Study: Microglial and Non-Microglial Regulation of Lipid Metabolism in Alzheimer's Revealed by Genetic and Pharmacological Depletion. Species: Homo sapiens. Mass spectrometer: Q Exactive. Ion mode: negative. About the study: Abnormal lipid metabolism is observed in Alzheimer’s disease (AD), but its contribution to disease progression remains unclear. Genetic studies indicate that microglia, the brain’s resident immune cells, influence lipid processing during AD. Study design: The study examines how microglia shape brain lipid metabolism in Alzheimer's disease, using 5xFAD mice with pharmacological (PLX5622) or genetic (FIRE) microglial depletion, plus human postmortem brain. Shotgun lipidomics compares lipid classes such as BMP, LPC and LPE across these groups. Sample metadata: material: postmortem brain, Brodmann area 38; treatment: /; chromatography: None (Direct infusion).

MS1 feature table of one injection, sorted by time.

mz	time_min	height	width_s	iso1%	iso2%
743.434	0.06	2.1e4	2	-	-
597.423	0.07	2.8e4	5	-	-
723.257	0.07	2.8e4	7	-	-
553.289	0.07	2.7e4	7	-	-
796.507	0.07	2.5e4	5	-	-
702.509	0.07	2.0e4	3	-	-
581.366	0.08	2.9e4	4	-	-
640.943	0.08	2.4e4	6	-	-
792.539	0.10	2.2e4	3	-	-
660.442	0.10	1.8e4	4	-	-
610.275	0.11	2.7e4	5	-	-
889.556	0.11	1.9e4	4	-	-
634.331	0.12	1.7e4	4	-	-
699.472	0.14	5.2e4	5	52	-
793.551	0.14	4.8e4	4	-	-
820.557	0.14	4.5e4	10	-	-
831.530	0.14	4.0e4	10	-	-
697.204	0.14	3.9e4	21	-	-
771.425	0.14	3.9e4	4	-	-
599.523	0.14	3.7e4	7	-	-
756.376	0.14	3.7e4	5	-	-
871.561	0.14	3.6e4	7	-	-
661.540	0.14	3.4e4	13	-	-
617.867	0.14	3.3e4	4	-	-
862.601	0.14	3.2e4	9	-	-
785.510	0.14	3.1e4	5	-	-
645.336	0.14	3.1e4	6	-	-
843.509	0.14	3.0e4	10	-	-
901.536	0.14	3.0e4	4	-	-
855.495	0.14	2.9e4	3	-	-
672.875	0.14	2.8e4	6	-	-
593.404	0.14	2.7e4	13	-	-
748.494	0.14	2.4e4	6	-	-
834.263	0.14	2.4e4	4	-	-
692.936	0.15	4.9e4	9	-	-
826.547	0.15	4.7e4	14	-	-
823.525	0.15	4.3e4	10	-	-
651.064	0.15	2.9e4	8	-	-
975.525	0.16	4.7e4	4	-	-
782.491	0.16	4.2e4	10	-	-
604.358	0.16	3.4e4	9	-	-
728.506	0.16	3.3e4	7	-	-
908.530	0.16	3.1e4	4	-	-
788.575	0.16	3.1e4	6	-	-
752.554	0.16	2.8e4	6	-	-
823.575	0.17	3.4e4	5	-	-
597.423	0.17	3.2e4	3	-	-
617.942	0.17	3.1e4	9	-	-
691.522	0.17	2.9e4	5	-	-
872.529	0.17	3.6e4	13	-	-
714.997	0.17	3.1e4	9	-	-
770.499	0.17	2.2e4	4	-	-
586.345	0.17	1.9e4	5	-	-
688.292	0.18	3.7e4	7	-	-
765.520	0.18	3.3e4	8	-	-
669.452	0.18	3.1e4	7	-	-
631.436	0.18	3.0e4	3	-	-
658.439	0.18	2.6e4	6	-	-
675.936	0.18	2.6e4	2	-	-
630.954	0.18	2.2e4	7	-	-
710.368	0.20	2.5e4	12	-	-
580.358	0.20	2.4e4	3	-	-
683.495	0.20	2.3e4	7	-	-
786.559	0.21	4.6e4	6	-	-
782.528	0.21	3.1e4	15	-	-
723.257	0.21	2.8e4	6	-	-
783.495	0.21	2.6e4	4	-	-
767.512	0.22	2.5e4	9	-	-
795.437	0.22	2.2e4	6	-	-
739.375	0.23	2.6e4	9	-	-
634.331	0.23	2.4e4	3	-	-
736.388	0.23	2.2e4	5	-	-
669.452	0.25	3.2e4	12	-	-
992.523	0.25	2.5e4	7	-	-
573.325	0.25	2.3e4	9	-	-
651.064	0.26	2.3e4	6	-	-
678.458	0.27	4.8e4	2	-	-
828.568	0.27	3.3e4	6	-	-
759.288	0.28	2.4e4	5	-	-
845.639	0.29	4.2e4	25	-	-
617.867	0.29	3.2e4	9	-	-
721.515	0.29	3.2e4	11	-	-
560.058	0.29	3.0e4	13	-	-
811.562	0.29	2.6e4	8	-	-
878.209	0.29	2.1e4	6	-	-
752.507	0.30	4.4e4	14	-	-
981.564	0.30	3.5e4	4	-	-
901.619	0.30	3.0e4	17	-	-
867.508	0.30	2.9e4	16	-	-
601.492	0.30	2.6e4	8	-	-
849.634	0.30	2.5e4	5	-	-
683.464	0.30	2.2e4	7	-	-
724.444	0.30	5.0e4	5	-	-
851.555	0.30	4.7e4	8	-	-
593.868	0.30	4.6e4	8	-	-
908.529	0.30	4.5e4	2	-	-
874.600	0.30	4.4e4	12	-	-
644.834	0.30	4.3e4	24	-	-
714.996	0.30	3.7e4	7	-	-
701.486	0.30	3.6e4	7	-	-
578.296	0.30	3.5e4	7	-	-
877.620	0.30	3.4e4	9	-	-
788.575	0.30	3.3e4	4	-	-
691.314	0.30	3.3e4	5	-	-
804.191	0.30	3.2e4	9	-	-
762.514	0.30	3.1e4	28	-	-
894.616	0.30	3.1e4	9	-	-
974.823	0.30	3.1e4	10	-	-
847.545	0.30	2.8e4	17	-	-
792.523	0.30	2.7e4	5	-	-
659.467	0.30	2.5e4	4	-	-
824.569	0.31	5.1e4	7	-	-
587.497	0.31	5.1e4	5	-	-
796.508	0.31	4.6e4	14	-	-
714.465	0.31	4.5e4	4	-	-
855.494	0.31	4.0e4	5	-	-
781.513	0.31	3.8e4	10	-	-
728.506	0.31	3.8e4	10	-	-
599.523	0.31	3.7e4	8	-	-
597.423	0.31	3.5e4	6	-	-
734.966	0.31	3.4e4	13	-	-
577.250	0.31	3.1e4	6	-	-
591.151	0.31	3.0e4	3	-	-
786.558	0.32	4.2e4	4	-	-
710.368	0.32	3.2e4	6	-	-
842.498	0.32	3.1e4	3	-	-
687.332	0.32	3.1e4	5	-	-
567.945	0.32	2.7e4	8	-	-
555.315	0.32	2.5e4	5	-	-
826.548	0.34	4.4e4	10	-	-
793.495	0.34	3.8e4	27	-	-
648.145	0.34	2.6e4	3	-	-
892.922	0.35	3.5e4	8	-	-
675.935	0.35	3.2e4	6	-	-
767.558	0.35	3.1e4	7	-	-
930.626	0.35	2.6e4	4	-	-
645.336	0.35	2.4e4	4	-	-
590.946	0.35	2.3e4	3	-	-
597.195	0.35	2.2e4	3	-	-
659.941	0.36	3.9e4	3	-	-
739.375	0.36	3.0e4	6	-	-
770.499	0.36	2.6e4	7	-	-
750.434	0.36	2.2e4	3	-	-
581.366	0.37	4.7e4	15	-	-
617.941	0.37	2.4e4	5	-	-
938.824	0.37	2.3e4	3	-	-
792.545	0.37	5.0e4	3	-	-
678.458	0.38	3.5e4	3	-	-
786.559	0.39	5.3e4	8	-	-
878.489	0.39	4.1e4	2	-	-
698.464	0.39	4.1e4	5	-	-
607.884	0.39	3.8e4	3	-	-
553.087	0.39	3.8e4	8	-	-
766.390	0.39	3.7e4	4	-	-
723.490	0.39	3.6e4	15	-	-
745.496	0.41	3.4e4	32	-	-
640.341	0.41	2.8e4	14	-	-
970.931	0.41	2.4e4	6	-	-
732.474	0.41	1.9e4	4	-	-
659.468	0.43	3.6e4	11	-	-
658.439	0.43	3.2e4	12	-	-
960.927	0.43	3.2e4	12	-	-
993.535	0.43	3.0e4	7	-	-
601.491	0.43	2.7e4	4	-	-
893.529	0.44	4.8e4	22	-	-
871.563	0.44	4.8e4	5	-	-
812.573	0.44	4.5e4	23	-	-
869.546	0.44	4.5e4	17	-	-
618.875	0.44	3.8e4	17	-	-
582.513	0.44	3.5e4	5	-	-
565.534	0.44	3.5e4	4	-	-
587.301	0.44	3.4e4	2	-	-
673.317	0.44	3.1e4	6	-	-
699.471	0.44	4.7e4	13	-	-
782.490	0.44	4.2e4	15	-	-
880.506	0.44	4.0e4	23	-	-
760.941	0.44	3.4e4	5	-	-
569.078	0.44	3.3e4	13	-	-
700.410	0.44	3.2e4	6	-	-
651.064	0.44	3.2e4	4	-	-
749.933	0.44	2.8e4	3	-	-
687.332	0.44	2.8e4	4	-	-
867.505	0.44	2.6e4	6	-	-
915.579	0.45	4.1e4	19	-	-
616.357	0.45	3.5e4	8	-	-
684.581	0.45	3.0e4	20	-	-
634.331	0.45	2.3e4	6	-	-
617.867	0.46	3.7e4	9	-	-
574.127	0.46	2.9e4	3	-	-
605.281	0.50	4.9e4	12	-	-
957.780	0.50	4.8e4	16	-	-
759.288	0.50	4.8e4	4	-	-
752.553	0.50	4.8e4	31	-	-
901.619	0.50	3.9e4	8	-	-
593.403	0.50	3.9e4	27	-	-
723.510	0.50	3.7e4	4	-	-
598.355	0.50	3.6e4	5	-	-
661.789	0.50	3.5e4	3	-	-
597.423	0.50	3.3e4	13	-	-
711.362	0.50	3.1e4	5	-	-
899.085	0.50	3.1e4	5	-	-
736.386	0.50	3.1e4	4	-	-
889.553	0.50	3.0e4	7	-	-
770.499	0.50	3.0e4	9	-	-
847.637	0.51	5.1e4	32	-	-
734.966	0.51	4.9e4	19	-	-
818.481	0.51	4.7e4	4	-	-
877.620	0.51	4.5e4	8	-	-
690.939	0.51	4.3e4	6	-	-
728.506	0.51	4.0e4	4	-	-
917.496	0.51	3.9e4	5	-	-
645.452	0.51	3.8e4	8	-	-
581.868	0.51	3.7e4	2	-	-
669.452	0.51	3.6e4	5	-	-
582.278	0.51	3.5e4	19	-	-
592.305	0.51	3.5e4	25	-	-
901.536	0.51	3.4e4	13	-	-
843.509	0.51	3.3e4	10	-	-
973.829	0.51	3.1e4	6	-	-
992.523	0.51	2.9e4	6	-	-
665.628	0.51	2.7e4	3	-	-
592.358	0.51	5.2e4	31	102	-
823.575	0.51	4.8e4	30	-	-
580.358	0.51	4.6e4	3	-	-
593.231	0.51	4.4e4	24	-	-
771.529	0.51	4.2e4	22	-	-
782.528	0.51	4.2e4	5	-	-
766.564	0.51	4.1e4	39	-	-
603.266	0.51	3.8e4	8	-	-
577.317	0.51	3.8e4	9	-	-
796.508	0.51	3.4e4	14	-	-
861.634	0.51	3.4e4	12	-	-
768.540	0.51	2.9e4	4	-	-
616.860	0.51	2.6e4	5	-	-
862.605	0.52	3.1e4	5	-	-
686.851	0.53	2.3e4	5	-	-
657.528	0.55	2.5e4	3	-	-
744.511	0.56	4.4e4	10	-	-
811.561	0.56	3.8e4	5	-	-
771.387	0.56	3.5e4	8	-	-
599.523	0.56	3.3e4	9	-	-
589.278	0.56	3.1e4	3	-	-
585.483	0.56	3.0e4	12	-	-
867.505	0.56	2.8e4	5	-	-
578.296	0.57	3.9e4	3	-	-
838.585	0.57	3.5e4	5	-	-
870.614	0.57	2.9e4	4	-	-
804.531	0.57	2.9e4	8	-	-
697.204	0.57	2.7e4	3	-	-
978.543	0.60	4.0e4	43	-	-
827.450	0.60	4.0e4	14	-	-
756.376	0.60	3.9e4	10	-	-
558.950	0.60	3.2e4	3	-	-
790.932	0.60	2.9e4	6	-	-
659.379	0.60	2.6e4	4	-	-
889.570	0.61	5.2e4	12	-	-
792.524	0.61	4.3e4	10	-	-
581.272	0.61	4.0e4	16	-	-
930.626	0.61	3.8e4	8	-	-
604.860	0.61	3.2e4	4	-	-
795.437	0.61	3.0e4	6	-	-
712.434	0.61	2.9e4	6	-	-
710.368	0.61	2.8e4	8	-	-
780.524	0.63	4.1e4	6	-	-
582.278	0.63	4.1e4	14	-	-
892.479	0.63	3.6e4	3	-	-
968.935	0.63	3.6e4	17	-	-
970.931	0.63	3.6e4	18	-	-
660.443	0.63	2.9e4	4	-	-
724.426	0.63	2.6e4	4	-	-
678.459	0.64	5.1e4	5	-	-
590.184	0.64	4.8e4	15	-	-
812.573	0.64	4.2e4	10	-	-
702.509	0.64	3.7e4	6	-	-
714.308	0.64	3.3e4	7	-	-
687.331	0.64	3.1e4	4	-	-
560.058	0.64	2.8e4	3	-	-
783.495	0.64	2.5e4	7	-	-
714.997	0.64	4.9e4	12	-	-
684.581	0.64	2.7e4	7	-	-
792.538	0.65	4.5e4	4	-	-
664.342	0.65	4.3e4	28	-	-
826.553	0.65	3.5e4	7	-	-
908.529	0.65	3.2e4	4	-	-
870.550	0.65	2.7e4	7	-	-
934.654	0.66	5.2e4	14	-	-
845.558	0.66	4.5e4	14	-	-
892.636	0.66	4.0e4	6	-	-
582.513	0.66	3.6e4	7	-	-
782.527	0.66	3.5e4	5	-	-
679.354	0.66	3.5e4	11	-	-
841.494	0.66	3.5e4	2	-	-
569.078	0.66	3.4e4	10	-	-
739.375	0.66	3.4e4	5	-	-
976.921	0.66	2.9e4	4	-	-
825.925	0.67	4.7e4	8	-	-
567.945	0.67	3.8e4	9	-	-
575.942	0.67	3.4e4	6	-	-
867.509	0.67	3.1e4	7	-	-
822.555	0.68	4.6e4	30	-	-
723.257	0.68	4.3e4	12	-	-
796.508	0.68	4.0e4	23	-	-
610.446	0.68	3.8e4	5	-	-
743.535	0.68	3.4e4	3	-	-
992.523	0.68	2.9e4	6	-	-
827.512	0.69	5.1e4	16	-	-
604.358	0.69	5.1e4	20	-	-
563.302	0.69	4.4e4	9	-	-
643.442	0.69	4.2e4	7	-	-
601.317	0.69	4.2e4	5	-	-
879.598	0.69	4.0e4	12	-	-
691.522	0.69	3.6e4	20	-	-
698.465	0.69	3.3e4	5	-	-
861.634	0.69	3.2e4	6	-	-
669.452	0.69	3.0e4	4	-	-
869.546	0.70	4.9e4	16	-	-
787.561	0.70	4.6e4	10	-	-
559.468	0.70	4.6e4	22	-	-
905.510	0.70	4.5e4	19	-	-
728.554	0.70	4.5e4	18	-	-
589.278	0.70	4.2e4	6	-	-
803.338	0.70	4.0e4	27	-	-
727.369	0.70	3.6e4	6	-	-
884.594	0.70	3.1e4	6	-	-
820.541	0.71	4.8e4	5	-	-
943.794	0.71	4.8e4	10	-	-
617.942	0.71	4.4e4	14	-	-
877.619	0.71	4.3e4	10	-	-
831.530	0.71	4.2e4	26	-	-
754.568	0.71	3.3e4	12	-	-
575.249	0.71	2.8e4	4	-	-
591.223	0.71	3.8e4	4	-	-
574.309	0.72	2.9e4	4	-	-
781.528	0.73	3.0e4	9	-	-
570.336	0.74	5.1e4	7	-	-
587.366	0.74	4.0e4	20	-	-
607.467	0.74	3.7e4	9	-	-
578.296	0.74	3.6e4	5	-	-
712.435	0.78	3.6e4	9	-	-
792.523	0.78	3.2e4	7	-	-
868.943	0.78	4.5e4	6	-	-
762.515	0.78	4.0e4	4	-	-
827.450	0.78	3.7e4	11	-	-
887.471	0.78	2.8e4	6	-	-
868.592	0.79	4.9e4	35	-	-
824.570	0.79	4.7e4	4	-	-
577.250	0.79	4.3e4	23	-	-
644.834	0.79	3.8e4	9	-	-
782.527	0.79	3.8e4	7	-	-
714.308	0.79	3.6e4	3	-	-
901.536	0.79	3.4e4	6	-	-
754.568	0.79	3.4e4	5	-	-
584.351	0.79	2.9e4	10	-	-
884.594	0.79	2.8e4	4	-	-
772.542	0.80	5.1e4	35	-	-
592.860	0.80	3.8e4	8	-	-
724.444	0.80	3.3e4	7	-	-
872.530	0.80	3.2e4	7	-	-
630.535	0.81	5.3e4	5	-	-
879.598	0.81	5.0e4	5	-	-
851.520	0.81	4.7e4	6	-	-
780.524	0.81	4.7e4	5	-	-
960.927	0.81	4.6e4	16	-	-
618.875	0.81	4.5e4	4	-	-
768.540	0.81	4.5e4	4	-	-
558.950	0.81	4.3e4	3	-	-
957.780	0.81	4.2e4	7	-	-
835.567	0.81	4.2e4	29	-	-
684.536	0.81	3.7e4	15	-	-
661.540	0.81	3.7e4	3	-	-
770.499	0.81	3.6e4	4	-	-
771.387	0.81	3.5e4	3	-	-
601.491	0.81	3.4e4	7	-	-
732.476	0.81	3.1e4	3	-	-
656.155	0.81	2.9e4	3	-	-
600.251	0.81	2.8e4	5	-	-
572.210	0.82	3.9e4	5	-	-
710.368	0.82	3.5e4	7	-	-
750.475	0.82	3.1e4	7	-	-
714.465	0.83	2.9e4	8	-	-
658.438	0.83	2.4e4	5	-	-
679.354	0.85	2.6e4	3	-	-
902.596	0.87	4.9e4	15	-	-
576.783	0.87	4.9e4	12	-	-
604.358	0.87	4.1e4	3	-	-
556.299	0.88	5.1e4	8	-	-
970.931	0.88	4.6e4	4	-	-
585.483	0.88	4.5e4	5	-	-
567.945	0.88	4.5e4	6	-	-
595.883	0.89	5.0e4	8	-	-
592.562	0.89	4.3e4	4	-	-
684.581	0.89	3.1e4	6	-	-
607.381	0.90	5.1e4	28	-	-
759.289	0.90	5.1e4	6	-	-
617.365	0.90	5.0e4	6	-	-
728.554	0.90	4.8e4	6	-	-
692.461	0.90	4.2e4	7	-	-
793.495	0.90	4.1e4	42	-	-
603.267	0.90	3.8e4	9	-	-
724.444	0.90	3.7e4	7	-	-
